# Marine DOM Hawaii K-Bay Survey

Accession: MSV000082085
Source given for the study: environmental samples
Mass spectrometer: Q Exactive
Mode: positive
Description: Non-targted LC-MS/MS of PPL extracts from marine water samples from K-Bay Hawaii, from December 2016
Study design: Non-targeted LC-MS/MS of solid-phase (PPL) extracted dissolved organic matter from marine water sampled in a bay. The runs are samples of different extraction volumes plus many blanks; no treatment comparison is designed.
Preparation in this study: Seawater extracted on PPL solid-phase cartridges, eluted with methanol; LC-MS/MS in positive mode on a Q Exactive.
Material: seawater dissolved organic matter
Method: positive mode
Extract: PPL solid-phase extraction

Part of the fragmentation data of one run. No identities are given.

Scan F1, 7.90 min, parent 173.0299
# mass/charge,Abund
80.993,0.01
97.008,0.02
99.003,0.11
104.009,0.02
122.019,0.64
123.023,0.02
132.004,0.22
145.035,0.02
150.014,1.00
151.018,0.04
173.030,0.03

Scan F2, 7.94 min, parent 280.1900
# mass/charge,Abund
81.070,0.04
82.945,0.13
90.977,0.04
109.101,0.03
119.085,0.03
171.117,0.04
185.132,0.04
234.951,0.81
257.967,0.57
263.164,0.05
280.188,1.00

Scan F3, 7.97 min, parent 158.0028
# mass/charge,Abund
78.997,0.09
97.008,0.42
102.091,0.02
106.992,0.45
120.024,0.01
125.003,1.00
126.006,0.02
128.951,0.03
130.008,0.02
135.945,0.01
146.961,0.02
148.018,0.03
153.956,0.01
158.003,0.02

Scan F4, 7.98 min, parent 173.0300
# mass/charge,Abund
80.993,0.02
97.008,0.02
99.003,0.11
104.009,0.02
122.019,0.63
123.023,0.02
132.004,0.22
145.035,0.02
150.014,1.00
151.018,0.05
173.030,0.03

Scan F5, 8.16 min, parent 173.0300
# mass/charge,Abund
80.993,0.02
97.007,0.02
99.003,0.12
104.008,0.02
122.019,0.64
123.023,0.02
132.004,0.21
145.035,0.02
150.014,1.00
151.018,0.05
173.030,0.03

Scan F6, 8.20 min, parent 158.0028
# mass/charge,Abund
78.997,0.10
97.008,0.41
102.091,0.03
106.992,0.45
120.024,0.01
125.002,1.00
126.006,0.02
128.951,0.03
130.008,0.02
135.945,0.01
146.961,0.02
148.018,0.03
153.956,0.01
158.003,0.02

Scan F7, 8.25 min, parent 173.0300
# mass/charge,Abund
80.993,0.01
97.008,0.03
99.003,0.11
104.009,0.02
122.019,0.63
123.023,0.02
132.004,0.21
145.035,0.02
150.014,1.00
151.018,0.04
173.030,0.03

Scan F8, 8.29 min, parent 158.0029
# mass/charge,Abund
78.997,0.09
97.008,0.41
102.091,0.02
106.992,0.45
120.024,0.01
125.003,1.00
126.006,0.02
128.951,0.03
130.008,0.02
135.945,0.02
146.961,0.02
148.018,0.03
153.956,0.01
158.003,0.02

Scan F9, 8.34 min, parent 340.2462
# mass/charge,Abund
80.948,0.03
103.020,0.03
107.085,0.03
109.101,0.03
120.949,0.03
166.817,0.02
305.172,0.04
340.247,1.00

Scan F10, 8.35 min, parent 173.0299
# mass/charge,Abund
80.993,0.01
97.008,0.02
99.003,0.11
104.008,0.02
122.019,0.65
123.023,0.02
132.004,0.21
145.035,0.01
150.014,1.00
151.018,0.04
173.030,0.03

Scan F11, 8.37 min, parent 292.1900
# mass/charge,Abund
90.977,0.03
105.070,0.02
121.101,0.04
131.085,0.02
149.096,0.03
159.117,0.03
161.132,0.03
208.955,0.03
222.961,0.05
228.920,0.03
247.168,0.02
261.146,0.03
275.164,0.03
292.188,1.00

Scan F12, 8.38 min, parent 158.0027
# mass/charge,Abund
78.997,0.10
97.008,0.42
102.091,0.02
106.992,0.46
120.024,0.01
125.002,1.00
126.006,0.02
128.951,0.03
130.008,0.02
135.945,0.01
146.961,0.02
148.018,0.03
153.956,0.01
158.003,0.02

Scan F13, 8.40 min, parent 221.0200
# mass/charge,Abund
90.977,0.22
91.054,0.04
119.049,0.14
135.044,0.03
156.974,0.07
163.039,0.06
163.076,0.02
174.985,1.00
175.984,0.07
178.122,0.15
179.990,0.05
198.001,0.46
199.002,0.03

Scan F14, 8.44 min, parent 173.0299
# mass/charge,Abund
80.993,0.01
97.008,0.02
99.003,0.11
104.008,0.02
122.019,0.60
123.023,0.02
132.004,0.22
145.035,0.02
150.014,1.00
151.018,0.05
173.030,0.04

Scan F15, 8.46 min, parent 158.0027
# mass/charge,Abund
78.997,0.10
97.008,0.42
102.091,0.01
106.992,0.44
120.024,0.01
125.002,1.00
126.006,0.02
128.951,0.03
130.008,0.02
135.945,0.01
146.961,0.02
148.018,0.03
153.956,0.01
158.003,0.02

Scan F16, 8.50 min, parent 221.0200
# mass/charge,Abund
90.977,0.21
91.054,0.04
119.049,0.13
135.044,0.01
156.974,0.07
163.039,0.08
163.076,0.03
174.985,1.00
175.984,0.07
178.123,0.13
179.991,0.05
181.122,0.01
198.001,0.47
199.002,0.04

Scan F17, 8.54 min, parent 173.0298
# mass/charge,Abund
80.993,0.01
97.008,0.02
99.003,0.12
104.008,0.02
122.019,0.63
123.023,0.01
132.004,0.22
145.035,0.01
150.014,1.00
151.018,0.05
173.030,0.03

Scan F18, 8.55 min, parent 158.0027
# mass/charge,Abund
78.997,0.09
97.008,0.42
102.091,0.01
106.992,0.44
120.024,0.02
125.002,1.00
126.006,0.02
128.951,0.03
130.008,0.02
135.945,0.01
146.961,0.02
148.019,0.03
158.003,0.02

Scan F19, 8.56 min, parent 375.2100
# mass/charge,Abund
100.033,0.72
113.060,0.86
313.176,1.00

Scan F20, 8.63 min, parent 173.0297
# mass/charge,Abund
80.993,0.01
97.008,0.02
99.003,0.11
104.008,0.02
122.019,0.64
123.023,0.01
132.003,0.22
145.035,0.01
150.014,1.00
151.018,0.05
173.030,0.03

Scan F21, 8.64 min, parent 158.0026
# mass/charge,Abund
78.997,0.10
97.008,0.40
102.091,0.01
106.992,0.45
120.024,0.02
125.002,1.00
126.006,0.02
128.951,0.03
130.008,0.02
135.945,0.01
146.961,0.02
148.018,0.03
153.956,0.01
158.003,0.02

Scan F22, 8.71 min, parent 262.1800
# mass/charge,Abund
84.960,0.04
90.977,1.00
95.086,0.07
107.085,0.05
123.080,0.04
177.164,0.08
203.106,0.05
217.124,0.08
245.154,0.06
262.178,0.78

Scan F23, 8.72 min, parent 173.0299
# mass/charge,Abund
80.993,0.02
97.008,0.02
99.003,0.12
104.009,0.02
122.019,0.64
123.023,0.02
132.003,0.22
133.007,0.01
145.035,0.01
150.014,1.00
151.018,0.04
173.030,0.04

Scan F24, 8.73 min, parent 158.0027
# mass/charge,Abund
78.997,0.10
97.008,0.42
102.091,0.01
106.992,0.45
120.023,0.01
125.002,1.00
126.006,0.02
128.951,0.03
130.008,0.02
135.945,0.01
146.961,0.02
148.018,0.03
153.956,0.01
158.003,0.02

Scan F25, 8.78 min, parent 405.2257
# mass/charge,Abund
212.118,0.09
278.171,0.44
373.204,0.08
405.226,1.00

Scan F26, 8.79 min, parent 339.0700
# mass/charge,Abund
125.003,0.01
149.023,1.00
150.027,0.10
167.033,0.01
177.055,0.32
178.058,0.06
211.019,0.05
229.028,0.03
239.049,0.07
257.060,0.14
270.921,0.01
283.006,0.02
283.039,0.06
339.066,0.07

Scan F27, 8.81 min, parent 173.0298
# mass/charge,Abund
80.993,0.01
97.008,0.03
99.003,0.12
104.009,0.02
122.019,0.63
123.023,0.02
132.003,0.21
145.035,0.02
150.014,1.00
151.018,0.05
173.030,0.03

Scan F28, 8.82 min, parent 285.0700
# mass/charge,Abund
105.034,0.04
149.023,0.04
173.132,0.02
177.054,0.02
185.019,0.02
203.029,0.03
213.050,0.04
229.009,0.05
240.232,0.16
241.236,0.03
245.078,1.00
257.040,0.06
262.928,0.01
285.071,0.02

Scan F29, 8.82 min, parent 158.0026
# mass/charge,Abund
78.997,0.10
97.008,0.42
102.091,0.01
106.992,0.45
120.024,0.01
125.002,1.00
126.006,0.02
128.951,0.03
130.008,0.02
135.945,0.01
146.961,0.02
148.018,0.03
158.003,0.02

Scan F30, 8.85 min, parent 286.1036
# mass/charge,Abund
149.023,0.13
177.055,0.08
197.012,0.04
222.992,0.06
231.004,0.13
241.002,0.10
241.235,0.02
245.078,1.00
246.082,0.22
249.014,0.02
254.965,0.02
259.035,0.05
268.980,0.01

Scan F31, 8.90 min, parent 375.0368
# mass/charge,Abund
108.008,0.01
130.086,0.08
143.909,0.01
149.097,0.01
163.931,0.02
245.078,1.00
246.082,0.15
331.190,0.02
357.207,0.02

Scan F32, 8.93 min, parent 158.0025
# mass/charge,Abund
78.997,0.10
90.977,0.01
97.008,0.42
102.091,0.01
106.992,0.46
120.023,0.01
125.002,1.00
126.006,0.02
128.951,0.03
130.008,0.03
135.945,0.02
146.961,0.02
148.018,0.03
158.003,0.02

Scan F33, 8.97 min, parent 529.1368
# mass/charge,Abund
84.960,0.06
207.033,0.05
225.043,0.34
226.047,0.05
243.054,0.11
251.022,0.26
252.025,0.02
269.033,0.49
270.036,0.07
307.048,1.00
308.052,0.12
325.059,0.52
326.063,0.11
348.076,0.03

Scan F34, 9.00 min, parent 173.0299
# mass/charge,Abund
80.993,0.01
97.008,0.02
99.003,0.11
104.008,0.02
122.019,0.62
123.023,0.02
132.004,0.22
145.035,0.02
150.014,1.00
151.018,0.04
173.030,0.04

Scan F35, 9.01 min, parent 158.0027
# mass/charge,Abund
78.997,0.10
90.977,0.01
97.008,0.42
102.091,0.01
106.992,0.45
120.024,0.01
125.002,1.00
126.006,0.02
128.951,0.03
130.008,0.02
135.945,0.01
146.961,0.02
148.018,0.04
158.003,0.02

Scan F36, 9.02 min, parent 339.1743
# mass/charge,Abund
121.101,0.01
149.023,0.12
177.055,0.03
257.061,0.02
299.127,0.05
310.908,0.02
323.145,0.02
324.150,0.06
325.153,0.02
339.175,1.00

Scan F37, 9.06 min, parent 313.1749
# mass/charge,Abund
130.830,0.02
149.024,0.03
208.955,0.05
272.257,0.04
313.176,1.00

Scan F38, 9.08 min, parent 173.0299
# mass/charge,Abund
80.993,0.01
97.008,0.02
99.003,0.12
104.009,0.02
122.019,0.63
123.023,0.02
132.004,0.23
145.035,0.02
150.014,1.00
151.018,0.04
173.030,0.03

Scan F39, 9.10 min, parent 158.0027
# mass/charge,Abund
78.997,0.10
90.977,0.01
97.008,0.41
102.091,0.01
106.992,0.45
120.024,0.01
125.002,1.00
126.006,0.02
128.951,0.03
130.008,0.02
135.945,0.01
146.961,0.02
148.018,0.03
158.003,0.02

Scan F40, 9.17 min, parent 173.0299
# mass/charge,Abund
80.993,0.01
97.008,0.02
99.003,0.11
104.009,0.02
122.019,0.66
123.023,0.02
132.004,0.21
133.007,0.01
145.035,0.02
150.014,1.00
151.018,0.04
173.030,0.04

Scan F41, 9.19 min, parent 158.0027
# mass/charge,Abund
78.997,0.10
90.977,0.01
97.008,0.41
102.091,0.01
106.992,0.46
120.024,0.01
125.003,1.00
126.006,0.02
128.951,0.03
130.008,0.02
135.945,0.01
146.961,0.02
148.019,0.03
158.003,0.02

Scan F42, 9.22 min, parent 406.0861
# mass/charge,Abund
91.925,0.03
136.095,0.03
139.999,0.03
169.089,0.03
246.145,0.25
247.149,0.03
248.162,0.11
264.159,0.03
270.922,0.05
276.715,0.03
278.172,1.00
279.176,0.24
315.157,0.03

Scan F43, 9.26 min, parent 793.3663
# mass/charge,Abund
143.107,0.05
238.864,0.07
408.060,0.05
464.105,0.05
665.456,0.21
793.370,1.00

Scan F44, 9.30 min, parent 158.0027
# mass/charge,Abund
78.997,0.10
90.977,0.02
97.008,0.43
102.091,0.02
106.992,0.45
120.023,0.01
125.002,1.00
126.006,0.02
128.951,0.02
130.008,0.02
146.961,0.02
148.018,0.04
158.003,0.02

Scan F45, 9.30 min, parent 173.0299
# mass/charge,Abund
80.993,0.01
97.008,0.02
99.003,0.11
104.008,0.02
122.019,0.65
123.023,0.02
132.004,0.23
145.035,0.02
150.014,1.00
151.018,0.04
173.030,0.04

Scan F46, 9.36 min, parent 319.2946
# mass/charge,Abund
81.070,0.02
83.086,0.02
95.086,0.04
109.101,0.04
133.101,0.02
175.148,0.04
210.185,0.17
211.189,0.03
225.185,0.04
238.216,0.02
242.211,1.00
243.215,0.23
255.243,0.07
256.246,0.02

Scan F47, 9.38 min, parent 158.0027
# mass/charge,Abund
78.997,0.10
90.977,0.03
97.008,0.42
102.091,0.02
106.992,0.45
120.024,0.01
125.002,1.00
126.006,0.02
128.951,0.02
130.008,0.02
135.945,0.01
146.961,0.01
148.018,0.04
158.003,0.02

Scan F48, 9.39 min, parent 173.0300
# mass/charge,Abund
80.993,0.01
97.008,0.02
99.003,0.12
104.009,0.02
122.019,0.63
123.023,0.02
132.004,0.21
145.035,0.02
150.014,1.00
151.018,0.04
173.030,0.04

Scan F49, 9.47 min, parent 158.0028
# mass/charge,Abund
78.997,0.09
90.977,0.03
97.008,0.41
102.091,0.03
106.992,0.44
120.024,0.02
125.002,1.00
126.006,0.02
128.951,0.02
130.008,0.02
146.961,0.02
148.018,0.04
158.003,0.02

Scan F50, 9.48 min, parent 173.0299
# mass/charge,Abund
80.993,0.02
97.008,0.02
99.003,0.12
104.008,0.02
122.019,0.65
123.023,0.02
132.004,0.22
133.007,0.01
145.035,0.02
150.014,1.00
151.018,0.04
173.030,0.04

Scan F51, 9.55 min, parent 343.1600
# mass/charge,Abund
95.016,0.10
95.086,0.03
106.065,0.03
132.044,1.00
133.048,0.07
133.086,0.02
150.055,0.09
178.085,0.05
239.237,0.03
240.232,0.02
251.081,0.18
252.083,0.02
297.123,0.17
298.126,0.06

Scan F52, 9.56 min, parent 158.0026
# mass/charge,Abund
78.997,0.10
90.977,0.04
97.008,0.45
102.091,0.03
106.992,0.46
120.024,0.02
125.003,1.00
126.006,0.02
128.951,0.02
130.008,0.03
135.945,0.01
146.961,0.01
148.018,0.04
158.003,0.02

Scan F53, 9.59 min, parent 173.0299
# mass/charge,Abund
80.993,0.01
97.008,0.02
99.003,0.11
104.009,0.03
122.019,0.63
123.023,0.02
132.004,0.22
145.035,0.02
150.014,1.00
151.018,0.04
173.030,0.04

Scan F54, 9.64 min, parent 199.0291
# mass/charge,Abund
78.997,0.04
97.008,0.15
106.992,0.48
111.117,0.09
125.002,1.00
128.951,0.07
130.008,0.03
135.945,0.03
146.961,0.05
148.019,0.04
158.003,0.49
158.154,0.03
159.006,0.03
176.013,0.28

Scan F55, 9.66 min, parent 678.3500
# mass/charge,Abund
91.927,0.06
107.049,0.07
135.080,1.00
184.073,0.24
185.077,0.06
209.117,0.71
325.180,0.08
493.258,0.45
494.263,0.23
523.880,0.07

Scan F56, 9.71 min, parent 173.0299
# mass/charge,Abund
80.993,0.01
97.007,0.02
99.003,0.11
104.008,0.02
122.019,0.61
123.023,0.02
132.004,0.22
145.035,0.02
150.014,1.00
151.018,0.04
173.030,0.04

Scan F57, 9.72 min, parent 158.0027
# mass/charge,Abund
78.997,0.10
90.977,0.07
97.008,0.44
102.091,0.06
106.992,0.45
117.960,0.01
120.024,0.02
125.002,1.00
126.006,0.02
128.951,0.02
130.008,0.02
146.961,0.01
148.018,0.03
158.003,0.01

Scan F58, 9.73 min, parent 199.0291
# mass/charge,Abund
78.997,0.05
90.977,0.02
97.008,0.17
106.992,0.48
125.003,1.00
128.951,0.07
130.008,0.02
135.945,0.02
146.961,0.05
148.018,0.03
158.003,0.49
158.154,0.03
159.007,0.03
176.013,0.28

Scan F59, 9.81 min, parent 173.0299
# mass/charge,Abund
80.993,0.01
97.008,0.02
99.003,0.13
104.009,0.02
122.019,0.66
123.023,0.02
132.004,0.23
145.035,0.02
150.014,1.00
151.018,0.05
173.030,0.04

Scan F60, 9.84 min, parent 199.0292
# mass/charge,Abund
78.997,0.04
90.977,0.03
97.008,0.16
100.076,0.04
106.992,0.49
125.003,1.00
128.951,0.07
146.961,0.05
148.018,0.04
158.003,0.48
158.154,0.04
158.962,0.03
159.007,0.03
176.013,0.29
